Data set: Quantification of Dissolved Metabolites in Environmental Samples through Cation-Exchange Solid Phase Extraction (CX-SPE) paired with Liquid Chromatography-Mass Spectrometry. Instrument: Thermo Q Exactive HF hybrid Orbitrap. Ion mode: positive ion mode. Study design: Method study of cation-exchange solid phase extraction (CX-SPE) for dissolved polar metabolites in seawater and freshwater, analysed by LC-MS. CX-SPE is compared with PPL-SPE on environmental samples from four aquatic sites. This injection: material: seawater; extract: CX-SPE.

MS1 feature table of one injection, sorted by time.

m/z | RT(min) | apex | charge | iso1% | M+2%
104.107 | 1.38 | 1.6e4 | - | - | -
223.064 | 1.39 | 2.0e4 | - | - | -
297.083 | 1.41 | 1.9e4 | - | - | -
105.045 | 1.42 | 1.1e5 | - | - | -
440.153 | 1.42 | 2.0e4 | - | - | -
389.112 | 1.42 | 1.8e4 | - | - | -
247.133 | 1.44 | 5.3e4 | - | - | -
356.132 | 1.44 | 3.8e4 | - | - | -
308.128 | 1.44 | 3.5e4 | - | - | -
311.164 | 1.44 | 3.1e4 | - | - | -
342.116 | 1.44 | 2.3e4 | - | - | -
215.103 | 1.44 | 1.8e4 | - | - | -
236.165 | 1.45 | 7.5e4 | - | - | -
162.103 | 1.45 | 3.1e4 | - | - | -
315.159 | 1.45 | 2.7e4 | - | - | -
326.085 | 1.45 | 2.4e4 | - | - | -
251.223 | 1.45 | 1.9e4 | - | - | -
341.186 | 1.47 | 1.0e5 | 1 | 32 | -
415.212 | 1.47 | 1.0e5 | - | - | -
140.986 | 1.47 | 3.3e4 | - | - | -
356.222 | 1.47 | 2.3e4 | - | - | -
461.273 | 1.47 | 2.3e4 | - | - | -
406.222 | 1.47 | 1.9e4 | - | - | -
220.169 | 1.47 | 1.6e4 | - | - | -
341.218 | 1.49 | 1.1e5 | - | - | -
328.223 | 1.49 | 6.3e4 | - | - | -
305.115 | 1.49 | 4.4e4 | - | - | -
233.117 | 1.49 | 4.0e4 | - | - | -
239.107 | 1.49 | 2.7e4 | - | - | -
422.142 | 1.49 | 2.3e4 | - | - | -
161.096 | 1.49 | 2.2e4 | - | - | -
382.201 | 1.49 | 2.1e4 | - | - | -
177.113 | 1.49 | 1.9e4 | - | - | -
363.191 | 1.49 | 1.9e4 | - | - | -
158.118 | 1.49 | 1.8e4 | - | - | -
283.165 | 1.50 | 5.0e4 | - | - | -
314.085 | 1.50 | 3.0e4 | - | - | -
421.234 | 1.50 | 2.5e4 | - | - | -
287.164 | 1.50 | 2.3e4 | - | - | -
294.134 | 1.50 | 2.2e4 | - | - | -
